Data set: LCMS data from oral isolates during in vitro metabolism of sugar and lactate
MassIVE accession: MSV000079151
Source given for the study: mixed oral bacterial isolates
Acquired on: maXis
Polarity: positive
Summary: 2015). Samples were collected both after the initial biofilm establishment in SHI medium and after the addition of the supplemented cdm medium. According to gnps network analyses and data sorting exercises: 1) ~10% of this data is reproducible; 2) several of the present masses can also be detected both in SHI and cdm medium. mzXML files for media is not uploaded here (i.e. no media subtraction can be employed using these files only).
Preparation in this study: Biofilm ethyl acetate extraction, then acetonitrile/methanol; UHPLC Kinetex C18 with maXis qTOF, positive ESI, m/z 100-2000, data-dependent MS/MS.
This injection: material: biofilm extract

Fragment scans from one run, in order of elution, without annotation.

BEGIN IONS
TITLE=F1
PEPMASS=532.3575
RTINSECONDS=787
532.3584 100
394.8799 5
502.1182 3
260.9552 3
528.2764 3
530.4056 3
492.7921 3
396.7237 3
137.1154 3
329.2458 3
464.9134 3
270.9777 2
493.3843 2
530.4998 2
330.2446 2
530.7816 2
462.7830 2
269.9597 2
END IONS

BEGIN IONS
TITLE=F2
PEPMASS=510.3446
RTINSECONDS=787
510.3434 100
508.5809 80
486.3452 5
239.9607 5
315.0085 4
177.1578 4
508.4216 4
261.1288 4
281.2958 4
507.2689 4
256.2951 4
299.3065 4
306.8946 4
135.0075 4
270.3117 3
443.8722 3
230.1452 3
282.9539 3
END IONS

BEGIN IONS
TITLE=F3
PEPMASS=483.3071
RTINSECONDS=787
483.3077 100
481.5500 33
480.5459 27
211.2130 13
481.2803 13
218.9209 12
479.3829 10
329.1781 10
442.9962 10
155.1436 10
129.9860 9
189.0150 8
243.2895 8
441.2930 8
255.9830 8
345.1829 8
439.3469 8
381.3287 8
END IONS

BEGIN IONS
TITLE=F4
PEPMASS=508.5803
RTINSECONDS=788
508.5812 100
243.9510 16
254.2745 10
226.9543 8
422.8185 7
270.3212 7
322.2697 7
218.0706 7
421.2076 7
282.3112 6
128.9510 6
256.3084 6
381.2818 6
256.2535 6
466.6569 6
299.3063 6
225.2440 5
281.2822 5
END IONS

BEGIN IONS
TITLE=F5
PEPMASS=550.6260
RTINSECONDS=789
550.6278 100
284.2709 10
209.0836 9
382.3357 9
255.2223 9
157.0732 9
269.1198 8
336.9277 8
298.3414 8
296.3148 8
483.8682 8
299.3548 7
377.3437 7
191.9029 7
205.0855 7
471.9817 7
510.3482 7
324.9406 7
END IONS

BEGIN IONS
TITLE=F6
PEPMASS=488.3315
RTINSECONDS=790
488.3313 100
486.3476 5
485.3293 3
352.9008 3
284.9057 3
104.0082 3
276.1523 3
313.2519 3
109.0966 2
283.2151 2
353.9142 2
347.1863 2
389.2551 2
466.2017 2
158.9596 2
226.9499 2
486.5648 2
128.9538 2
END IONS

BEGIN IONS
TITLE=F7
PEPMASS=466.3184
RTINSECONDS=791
466.3174 100
243.9479 9
464.7543 9
382.1490 9
158.9972 8
184.8881 8
242.2873 8
157.0782 7
308.8955 7
462.1407 7
464.2396 7
352.9241 7
294.8846 7
200.9453 7
464.3425 6
244.2962 6
270.9775 6
431.8118 6
END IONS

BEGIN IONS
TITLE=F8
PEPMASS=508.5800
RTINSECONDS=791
508.5802 100
477.8021 10
262.9231 9
369.2304 8
392.8836 8
216.9259 7
267.2653 7
257.3028 7
370.7732 7
465.1964 7
242.2846 6
506.5245 6
227.1267 6
492.5432 6
506.4666 6
284.3246 6
167.9174 5
502.1982 5
END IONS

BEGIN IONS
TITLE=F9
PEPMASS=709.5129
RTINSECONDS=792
495.2669 100
663.4509 75
496.2628 66
551.3237 38
709.5152 35
552.3267 33
664.4584 27
439.2009 26
707.4812 19
497.2756 13
608.3977 13
200.9482 13
607.3882 12
665.4677 10
174.9529 10
687.1403 10
701.5218 9
499.1788 9
END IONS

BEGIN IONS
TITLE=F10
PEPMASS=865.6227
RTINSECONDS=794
865.6245 100
393.2981 53
495.2988 43
496.3023 17
394.3045 16
497.3157 14
513.3082 13
326.9100 12
542.4949 12
201.0726 11
266.2060 9
204.1731 9
150.1254 9
409.2045 9
526.4303 9
543.4708 8
861.4700 8
202.1662 8
END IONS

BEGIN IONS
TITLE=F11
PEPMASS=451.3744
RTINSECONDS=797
451.3739 100
413.2627 18
282.2780 15
381.3210 10
327.2374 9
184.2069 9
440.8249 8
175.9601 8
292.8786 8
227.9494 8
448.9772 8
250.8978 8
301.1377 7
449.2798 7
350.9195 7
449.6817 6
389.7147 6
399.3284 6
END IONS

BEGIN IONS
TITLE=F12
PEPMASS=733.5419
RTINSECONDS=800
733.5457 100
150.1272 55
184.0722 39
688.4387 15
665.4774 13
731.5829 13
589.5524 11
731.5002 10
530.8685 10
175.1399 9
730.7256 9
464.9175 8
503.9035 8
590.5997 8
276.8671 8
270.9825 7
591.5588 7
216.9230 7
END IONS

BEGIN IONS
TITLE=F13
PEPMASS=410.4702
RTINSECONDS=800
410.4682 100
178.1209 9
184.0745 7
408.3542 6
369.2037 6
128.1185 6
408.2425 6
214.2521 6
341.1752 6
371.7550 5
140.9545 5
387.3686 5
327.1436 5
162.9159 4
343.2552 4
407.2137 4
408.3913 3
169.9844 3
END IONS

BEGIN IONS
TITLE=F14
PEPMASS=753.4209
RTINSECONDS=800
685.4352 100
686.4404 82
687.4332 35
218.9222 35
751.5521 28
751.5976 26
200.9495 25
686.5101 22
688.4369 22
610.5440 21
198.1537 21
529.8556 21
428.2585 20
466.2832 20
682.6215 20
150.1293 19
380.9518 19
605.7244 18
END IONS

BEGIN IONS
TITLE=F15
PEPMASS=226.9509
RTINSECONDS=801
158.9633 100
111.0805 68
183.0959 65
184.9913 63
90.9732 57
110.0822 57
121.0989 57
117.9699 53
211.1207 51
171.1179 49
210.1270 46
196.1001 42
118.9599 40
143.9608 40
225.1070 38
172.1034 36
END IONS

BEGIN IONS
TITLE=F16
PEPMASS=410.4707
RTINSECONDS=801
410.4724 100
343.2581 14
270.3166 12
408.3760 11
107.9647 11
150.1255 11
158.1879 10
231.0915 10
287.1611 10
264.2613 9
271.9880 9
184.8939 9
399.3527 8
214.2553 8
344.9837 8
243.9328 8
184.0775 7
216.9233 7
END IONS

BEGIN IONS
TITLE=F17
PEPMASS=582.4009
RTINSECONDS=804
582.4036 100
226.9504 27
380.9521 20
474.9487 14
326.8920 14
579.6624 13
243.9374 13
579.8698 13
464.8707 12
513.3566 12
525.2162 12
535.4736 12
454.3830 12
456.8597 12
228.9573 11
311.0227 11
542.3207 11
380.9210 11
END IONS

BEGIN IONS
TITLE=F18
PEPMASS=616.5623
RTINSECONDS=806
616.5609 100
150.1269 8
557.1500 7
577.2918 6
158.9572 5
90.9750 5
582.4222 5
315.0669 5
268.9406 5
556.8823 4
613.4368 4
412.8560 4
260.9746 4
311.3075 4
260.9071 4
151.1262 4
136.1129 4
173.0759 4
END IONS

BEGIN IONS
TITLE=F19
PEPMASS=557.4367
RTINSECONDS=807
557.4381 100
352.8909 19
216.9248 19
158.9622 17
226.9504 15
420.8929 12
356.0534 12
555.3616 12
218.9299 12
430.8905 12
232.0938 10
239.0830 9
286.2578 9
353.9123 9
429.3221 9
389.2592 9
135.0006 9
219.1007 9
END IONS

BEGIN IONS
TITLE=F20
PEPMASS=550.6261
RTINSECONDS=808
550.6276 100
509.3143 30
510.3227 14
241.0872 8
255.2859 7
435.8453 7
226.9528 7
333.2082 7
548.6017 7
297.3401 7
464.5227 7
535.6113 7
298.3432 6
511.4774 6
252.8780 6
494.5535 6
513.1172 6
547.4452 6
END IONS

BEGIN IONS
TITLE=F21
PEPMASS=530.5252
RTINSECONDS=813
530.5271 100
488.4827 28
226.9499 20
447.1152 15
184.8883 14
481.5233 13
528.3543 13
336.9233 13
218.9181 13
265.9642 13
528.5623 12
396.8726 12
150.1290 12
158.9672 11
346.7934 11
285.2955 11
200.9449 11
326.9747 10
END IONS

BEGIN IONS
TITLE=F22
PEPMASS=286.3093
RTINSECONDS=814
286.3110 100
218.9182 21
284.2881 20
216.9153 13
268.2622 12
135.0053 11
167.1448 10
284.1371 10
150.9337 10
268.3176 10
217.0992 9
161.0139 9
240.1519 8
243.8912 8
220.8630 7
END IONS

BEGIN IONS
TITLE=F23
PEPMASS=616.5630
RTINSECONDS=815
616.5629 100
136.1099 9
173.0780 6
150.1256 4
613.4775 3
185.8858 3
158.9574 2
310.3067 2
614.4216 2
365.0251 2
355.1794 2
396.8790 2
218.9148 2
443.3154 2
499.3534 2
311.3145 2
332.2868 2
466.2970 2
END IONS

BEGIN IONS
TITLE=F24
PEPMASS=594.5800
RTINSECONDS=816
310.3100 100
328.3280 53
594.5889 46
173.0762 21
311.3115 21
329.3264 18
338.3438 18
184.9021 14
466.3158 14
330.3885 14
187.1497 14
492.5411 13
184.8832 12
464.5109 12
557.0615 12
174.0752 12
465.3014 12
197.9832 12
END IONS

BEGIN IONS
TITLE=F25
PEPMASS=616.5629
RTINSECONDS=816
616.5650 100
173.0778 5
310.3091 3
201.1234 3
265.9577 2
613.5334 2
136.1159 2
161.1352 2
573.5134 2
150.1265 2
135.1067 2
217.9445 2
311.3120 2
151.1318 2
199.1328 2
226.9501 2
410.8569 2
412.8845 2
END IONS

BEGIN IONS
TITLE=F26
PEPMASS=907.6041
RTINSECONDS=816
465.2970 100
466.2983 22
217.1021 13
466.5322 11
907.6079 11
467.3067 11
634.8960 10
200.9469 10
226.9531 9
319.2227 9
524.8105 9
174.9532 8
173.0786 8
873.5515 8
150.1230 8
663.5439 8
431.0146 8
634.8685 8
END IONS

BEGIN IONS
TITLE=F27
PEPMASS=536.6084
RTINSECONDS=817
536.6132 100
465.2919 31
150.1303 29
284.2924 23
273.1116 17
534.4263 16
467.3161 15
90.9808 14
135.0078 14
533.5588 13
534.5206 13
492.5495 13
227.9496 12
446.7242 12
499.4063 12
483.5056 12
265.9738 11
282.2731 11
END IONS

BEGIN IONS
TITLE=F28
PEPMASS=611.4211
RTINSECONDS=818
611.4207 100
135.0023 21
200.9521 21
78.9783 17
404.9237 16
475.0309 15
336.9269 14
283.2608 14
554.5784 14
158.9593 13
609.5905 13
608.6064 13
264.2707 13
310.9278 13
374.3036 13
592.6248 12
472.9094 12
565.5620 12
END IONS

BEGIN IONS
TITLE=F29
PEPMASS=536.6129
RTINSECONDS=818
536.6088 100
282.3198 18
284.3342 14
184.8910 14
492.5608 13
497.5174 13
534.5781 13
497.3932 13
265.9586 12
283.2887 12
336.9170 12
491.2558 12
493.5699 12
522.4328 12
282.2834 11
341.0245 11
534.3967 11
239.2368 11
END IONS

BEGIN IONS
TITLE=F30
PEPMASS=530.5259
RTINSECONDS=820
530.5263 100
158.9648 9
226.9546 8
489.4669 6
528.4184 6
200.9509 5
270.9810 5
354.8941 5
265.9636 5
304.2994 5
404.9161 5
190.9174 5
513.7898 4
258.9179 4
288.1703 4
437.4803 4
528.5461 4
299.9442 4
END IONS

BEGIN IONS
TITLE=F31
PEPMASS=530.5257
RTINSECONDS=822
530.5272 100
528.4247 16
226.9515 11
135.0060 7
527.4238 7
200.9487 6
398.3425 5
120.9848 5
150.1228 4
158.9581 4
430.9067 4
262.9458 4
336.9314 4
482.5253 4
260.9294 3
261.1384 3
251.7906 3
216.9230 3
END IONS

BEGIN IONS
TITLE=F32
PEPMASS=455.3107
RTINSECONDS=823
455.3130 100
453.3008 10
338.8561 9
184.8911 9
452.4897 9
216.9196 8
453.4247 8
182.9639 8
452.5267 8
263.1332 8
452.7750 8
413.2606 7
145.0649 7
286.2982 7
453.1747 7
386.9890 6
453.5101 6
452.4167 6
END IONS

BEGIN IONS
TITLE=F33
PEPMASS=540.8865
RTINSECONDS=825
264.2684 100
521.5089 37
520.5087 32
282.2797 20
200.9515 17
522.5078 15
499.2676 14
538.6036 14
265.2736 11
539.3323 10
490.4981 9
538.4673 9
253.2851 9
497.2822 8
502.5005 8
336.9243 7
498.2701 7
404.9125 7
END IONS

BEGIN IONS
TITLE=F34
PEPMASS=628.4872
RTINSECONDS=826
560.4981 100
561.5084 80
150.1264 51
226.9504 30
558.0532 24
586.5082 23
494.0221 21
626.5328 21
282.3254 19
173.0762 18
493.0803 18
558.8434 17
376.2437 16
321.9920 16
151.1293 16
585.5109 15
621.4173 15
424.9053 15
END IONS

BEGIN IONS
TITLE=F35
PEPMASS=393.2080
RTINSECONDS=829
393.2116 100
158.9609 21
328.2112 17
391.1926 13
134.9964 13
226.9657 12
390.3763 12
90.9753 11
190.0088 11
200.9461 11
391.3482 11
242.9272 11
391.2790 11
384.8202 10
390.2819 10
347.1726 8
245.7707 8
354.1904 8
END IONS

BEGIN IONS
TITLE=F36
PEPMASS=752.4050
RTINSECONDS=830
709.3810 100
711.3829 93
710.3829 75
712.3826 24
226.9479 17
616.5691 16
150.1262 15
693.3326 12
750.6477 11
749.5858 11
294.3084 10
291.8824 9
218.1214 9
550.0339 9
617.4999 9
691.5290 9
277.8857 9
748.7286 8
END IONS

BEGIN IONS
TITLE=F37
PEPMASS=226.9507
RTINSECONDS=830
128.1493 100
149.1301 86
163.9648 82
184.2040 80
186.0951 77
158.9634 56
210.1123 56
111.1144 54
156.1324 52
92.0567 51
184.0942 49
197.0968 33
212.1316 29
END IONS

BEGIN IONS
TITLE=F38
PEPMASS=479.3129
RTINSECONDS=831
479.3161 100
256.2618 22
312.0818 17
411.1364 16
242.9211 15
436.9821 15
170.0032 14
158.9627 14
135.0010 13
218.9247 12
477.4328 12
229.2442 11
280.0950 11
441.3182 11
278.1044 11
398.9958 11
314.0951 11
116.1121 11
END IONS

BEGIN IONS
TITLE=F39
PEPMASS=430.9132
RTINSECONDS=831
226.9510 100
158.9647 22
429.3187 16
378.3086 10
415.3562 10
364.9954 10
277.0801 9
265.9633 9
149.0215 8
107.9650 8
318.8681 8
362.9236 8
252.8791 7
227.9483 7
363.8290 6
366.3693 6
264.0808 6
389.2094 6
END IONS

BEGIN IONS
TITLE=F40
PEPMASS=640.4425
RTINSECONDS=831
640.4430 100
328.3185 18
595.5745 16
310.3185 13
336.9255 13
594.5870 13
638.4766 13
189.1429 12
380.7396 11
244.9758 11
296.8988 11
638.6481 11
158.9602 10
228.9580 10
245.0039 10
200.9547 10
217.9393 10
596.4918 10
END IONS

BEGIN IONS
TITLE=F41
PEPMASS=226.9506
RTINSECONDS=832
158.9646 100
185.1049 68
90.9809 63
139.0992 62
184.2027 59
167.1812 47
211.1297 40
172.1142 36
142.1603 30
END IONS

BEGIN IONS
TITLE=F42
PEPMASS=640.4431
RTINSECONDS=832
640.4438 100
150.1257 40
158.9652 37
310.3124 37
328.3245 30
637.6014 29
594.5833 20
136.1085 19
638.1040 19
236.9006 18
202.9910 18
253.1354 18
595.5952 18
596.6132 18
130.1544 17
637.9583 17
203.1555 16
638.2498 16
END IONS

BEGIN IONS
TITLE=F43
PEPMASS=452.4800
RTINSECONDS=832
452.4839 100
228.2315 18
216.9226 11
256.2646 10
325.2253 10
224.1082 9
403.2606 9
412.9582 9
131.1257 9
326.3496 8
368.3832 8
257.2590 8
315.0023 8
387.0761 8
218.9186 7
158.9601 7
189.0443 7
409.0081 7
END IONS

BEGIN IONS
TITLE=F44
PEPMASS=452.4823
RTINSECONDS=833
452.4823 100
228.2260 12
256.2647 11
218.9187 9
229.2320 7
249.9159 6
315.0060 6
246.2452 6
116.1077 6
200.2076 6
340.3607 6
216.9197 6
313.3444 6
186.2254 6
130.1249 6
102.0912 5
342.9948 5
345.9424 5
END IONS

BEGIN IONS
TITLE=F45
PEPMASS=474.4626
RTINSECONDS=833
474.4659 100
200.9539 42
270.9752 24
472.4948 18
158.9637 17
132.9888 17
268.9935 16
173.0895 15
150.1234 14
135.9995 14
249.1268 13
299.2800 13
217.2082 12
432.4382 12
415.3358 11
314.1129 11
201.9489 11
457.4013 11
END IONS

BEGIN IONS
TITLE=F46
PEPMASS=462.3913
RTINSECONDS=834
226.9503 100
242.2857 90
462.3893 90
218.0626 57
421.3399 50
195.0568 47
460.4583 47
179.0417 46
256.9655 46
326.9000 44
328.9399 43
158.9648 42
107.9649 41
433.2539 41
150.9707 39
383.0808 39
446.3930 39
268.9609 38
END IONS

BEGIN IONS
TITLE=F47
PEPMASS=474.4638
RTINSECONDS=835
474.4626 100
336.9266 28
270.9753 27
200.9541 21
134.9986 20
471.3408 14
472.7542 13
404.8979 12
307.1157 12
470.3167 12
281.7011 11
427.7336 10
407.1313 10
226.9551 9
310.3189 9
429.2744 9
470.0665 9
472.3265 9
END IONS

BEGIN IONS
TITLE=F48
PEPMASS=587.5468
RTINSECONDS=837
587.5504 100
585.4713 50
509.5598 10
121.0883 9
171.1106 9
270.9690 9
260.9531 9
282.2744 8
566.1562 8
451.8428 7
544.5683 7
158.9653 7
449.3545 7
502.3568 7
432.9189 7
299.2665 7
380.9535 7
135.1075 6
END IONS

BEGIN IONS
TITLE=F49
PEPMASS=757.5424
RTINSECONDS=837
757.5479 100
712.3825 17
150.1275 11
714.3833 6
226.9522 5
755.6243 5
713.3882 4
557.3726 4
418.9944 4
132.9921 4
243.9427 4
380.7551 4
326.8930 4
455.3182 3
297.0051 3
393.3114 3
733.4880 3
627.4209 3
END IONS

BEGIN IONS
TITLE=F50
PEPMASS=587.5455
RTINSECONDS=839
587.5469 100
585.4703 18
158.9627 13
420.1881 9
388.1891 9
585.5186 9
449.8563 8
150.1279 8
249.9160 8
362.9260 8
479.9730 8
585.3672 8
90.9772 7
151.1518 7
517.1937 7
189.1648 7
585.5997 7
228.8827 6
END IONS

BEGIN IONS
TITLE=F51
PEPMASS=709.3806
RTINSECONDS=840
150.1269 100
200.9527 58
707.6233 54
706.7177 45
705.5473 40
707.5815 40
420.8931 39
439.8784 39
408.3808 39
472.9052 38
189.1703 36
706.1377 36
507.8850 35
575.8624 35
305.1653 35
706.6117 34
440.9100 32
559.5361 32
END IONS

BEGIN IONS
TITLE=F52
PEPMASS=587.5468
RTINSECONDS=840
587.5479 100
585.4731 15
585.5120 12
137.1159 5
144.9335 5
420.1766 5
465.9455 5
212.0533 4
385.3046 4
374.1895 4
445.3929 4
300.1932 4
200.9575 4
470.3421 4
307.1154 4
456.3890 4
240.1003 4
584.5730 4
END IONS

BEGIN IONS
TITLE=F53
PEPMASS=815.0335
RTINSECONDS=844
150.1268 100
815.0339 63
775.5811 27
151.1320 22
270.9781 22
226.9521 21
554.4521 19
196.1254 17
408.7783 15
551.2100 15
172.1166 15
812.5463 14
780.5186 14
184.0724 13
320.8252 13
811.7511 13
336.9235 13
469.3207 13
END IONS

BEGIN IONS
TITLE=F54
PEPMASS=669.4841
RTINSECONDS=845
669.4852 100
226.9445 24
430.9122 23
655.6328 13
511.3698 13
169.0702 12
366.0262 11
174.1331 11
313.1118 11
263.0601 10
667.7621 10
536.9542 10
667.4531 10
517.4559 10
605.5206 10
666.6197 10
252.0157 9
466.9123 9
END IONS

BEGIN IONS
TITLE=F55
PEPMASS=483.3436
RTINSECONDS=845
483.3423 100
480.5197 26
480.5566 20
481.5594 19
256.2735 15
481.3400 11
107.9690 11
229.2440 11
251.0403 10
481.4814 10
216.9266 9
243.9425 9
481.2614 9
414.2736 9
350.9503 8
423.1310 8
126.9008 8
171.0036 8
END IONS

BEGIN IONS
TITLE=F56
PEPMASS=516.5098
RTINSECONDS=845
516.5125 100
447.3450 27
448.3545 22
135.0045 17
226.9583 15
242.9281 14
175.0298 12
158.9651 12
200.9460 12
514.3639 12
436.9610 11
491.4248 11
448.9531 11
312.9850 10
513.3488 10
471.2616 10
116.0498 10
178.0471 10
END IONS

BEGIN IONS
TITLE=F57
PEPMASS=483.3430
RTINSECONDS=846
483.3428 100
480.5515 27
481.5552 22
481.2665 9
481.3440 6
146.0256 6
425.3118 6
445.9682 6
331.1888 6
158.9676 6
328.3553 6
442.3735 6
243.2840 5
161.1077 5
397.2918 5
171.0140 5
226.9535 5
242.2885 5
END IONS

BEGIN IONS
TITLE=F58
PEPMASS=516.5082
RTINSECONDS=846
516.5115 100
184.8942 31
135.0009 22
290.2863 14
305.2763 13
158.9679 12
243.9456 12
382.3643 12
150.1208 11
449.3438 11
469.3581 11
474.3124 11
314.9987 11
513.3773 11
309.9853 10
448.3502 10
226.9516 10
361.1951 10
END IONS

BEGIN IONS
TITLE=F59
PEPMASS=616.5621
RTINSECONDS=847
173.0777 100
616.5649 75
270.9750 13
571.4095 12
614.4732 12
613.7216 11
150.1257 11
167.9927 10
614.5685 10
572.8948 10
183.2066 9
381.2985 9
120.9896 9
282.2720 9
265.2685 8
174.0805 8
189.0195 8
574.5109 8
END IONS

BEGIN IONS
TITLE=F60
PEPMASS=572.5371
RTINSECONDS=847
572.5365 100
191.1768 23
469.3364 21
123.1180 13
163.1451 12
298.9871 12
555.5269 12
407.3593 11
149.0206 11
379.9240 11
149.1299 11
197.1301 11
312.3514 11
352.9102 11
515.4430 11
484.4740 10
120.0937 10
296.3260 10
END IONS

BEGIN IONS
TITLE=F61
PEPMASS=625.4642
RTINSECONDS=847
625.4669 100
622.0322 69
540.0120 43
420.8878 26
158.9666 22
488.8841 21
475.9868 19
622.5057 18
283.2659 17
341.3636 17
182.9642 17
623.0407 17
623.5214 17
130.1588 16
210.1302 16
582.5722 16
169.9485 15
494.5266 15
END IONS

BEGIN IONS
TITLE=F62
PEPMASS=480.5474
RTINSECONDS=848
480.5499 100
269.3100 31
478.5318 28
352.7981 26
477.4968 25
216.9283 22
243.9424 22
346.9757 22
217.1050 21
205.1973 21
135.0032 20
226.9512 19
256.2575 19
325.0385 19
206.8971 19
219.9238 19
162.0158 18
478.3562 17
END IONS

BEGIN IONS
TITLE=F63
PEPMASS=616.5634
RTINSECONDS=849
173.0780 100
616.5714 71
483.3391 24
171.0999 15
226.9520 11
345.9271 10
614.5602 10
379.0015 9
111.1244 9
573.5097 9
217.1055 9
536.4977 8
310.3070 8
549.4176 8
613.4211 8
203.0562 8
243.9363 8
469.3146 8
END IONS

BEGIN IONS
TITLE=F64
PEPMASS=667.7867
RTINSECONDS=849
226.9521 100
430.9091 53
470.3313 42
665.4999 38
362.9132 37
317.3237 37
326.8855 36
664.5855 35
469.3282 33
150.1259 28
447.9120 28
283.2549 27
665.8849 27
667.7864 26
625.5473 26
627.5350 26
493.5580 25
494.5844 25
END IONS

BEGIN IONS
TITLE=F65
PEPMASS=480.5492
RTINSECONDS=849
480.5500 100
478.5400 19
304.9774 12
139.1085 12
187.1553 12
255.2868 11
477.4905 11
226.9520 10
134.9986 10
423.1842 10
338.2086 9
477.2929 9
441.2775 9
184.8887 9
478.3476 9
329.1726 8
366.9520 8
343.1421 7
END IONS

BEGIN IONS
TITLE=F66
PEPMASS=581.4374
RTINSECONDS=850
581.4420 100
578.6548 37
579.5468 26
268.3151 22
537.5820 20
492.5642 19
377.9850 18
536.5701 18
523.5950 18
515.0100 18
307.8867 17
309.9891 17
579.6903 17
368.2803 16
378.2273 16
158.9626 16
226.9510 16
340.3315 16
END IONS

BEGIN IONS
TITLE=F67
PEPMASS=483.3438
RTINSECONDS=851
483.3452 100
480.5518 16
481.5573 9
480.5131 5
240.0635 3
281.9249 3
464.4889 3
442.3072 3
480.3441 3
159.0707 3
116.0500 3
467.3947 3
481.5044 3
258.0388 2
477.3695 2
481.3933 2
117.9227 2
329.1819 2
END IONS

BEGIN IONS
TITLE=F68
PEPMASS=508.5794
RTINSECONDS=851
508.5807 100
470.3329 12
469.3287 8
270.3170 5
490.5312 4
506.5201 4
506.5638 3
492.5044 3
94.0708 3
257.2721 3
492.5538 2
268.2534 2
372.9088 2
256.2586 2
306.9099 2
505.5196 2
246.1455 2
351.1894 2
END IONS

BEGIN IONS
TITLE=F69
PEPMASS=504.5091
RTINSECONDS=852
242.2920 100
405.3902 94
132.9899 91
149.0257 88
393.8921 86
226.9550 82
200.9520 79
502.3463 79
216.9182 76
279.2245 76
284.2991 76
466.2251 76
164.1510 74
233.1177 74
501.3497 74
129.9866 73
320.8474 71
358.3380 71
END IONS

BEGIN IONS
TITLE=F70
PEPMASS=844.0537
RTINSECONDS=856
844.0571 100
294.9331 59
226.9466 47
150.1266 45
820.5698 35
268.1223 34
300.0272 34
256.0758 33
821.5335 31
805.7573 30
328.8817 29
286.9860 29
538.9202 28
841.7781 27
208.9029 26
260.1333 26
689.3473 26
794.2064 26
END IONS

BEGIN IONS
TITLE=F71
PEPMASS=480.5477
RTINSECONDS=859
480.5473 100
478.5493 11
256.2891 10
242.2850 9
140.9736 9
225.0652 9
150.1231 9
456.4262 8
219.1185 7
478.4585 7
135.0007 7
184.8966 7
394.2030 7
216.9322 6
226.9472 6
228.9484 6
342.9646 6
413.2204 6
END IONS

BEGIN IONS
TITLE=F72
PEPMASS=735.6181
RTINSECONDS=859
735.6279 100
733.6068 38
158.9623 36
564.5456 22
563.4997 21
226.9528 21
732.8179 20
430.9266 20
733.8187 18
211.1525 18
128.9536 16
303.2000 16
173.0839 15
733.4917 15
461.7780 15
90.9751 15
647.4680 14
731.6300 14
END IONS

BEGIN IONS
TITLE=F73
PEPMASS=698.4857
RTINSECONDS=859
698.4854 100
226.9497 33
150.1299 29
134.9984 27
396.9026 22
244.9735 21
158.9630 21
696.4665 21
696.6248 20
537.6039 19
310.2688 19
188.1611 18
562.4839 18
291.9634 18
336.9247 18
425.1347 18
311.2827 17
562.9531 17
END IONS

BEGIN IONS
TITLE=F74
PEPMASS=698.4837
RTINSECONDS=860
698.4841 100
226.9483 67
150.1273 64
696.6323 54
662.0322 32
633.5019 30
566.9168 28
362.9228 28
172.1111 27
239.1661 27
281.9372 26
473.1678 25
288.1534 25
542.5014 24
311.2895 24
430.9238 23
499.8911 22
651.6675 22
END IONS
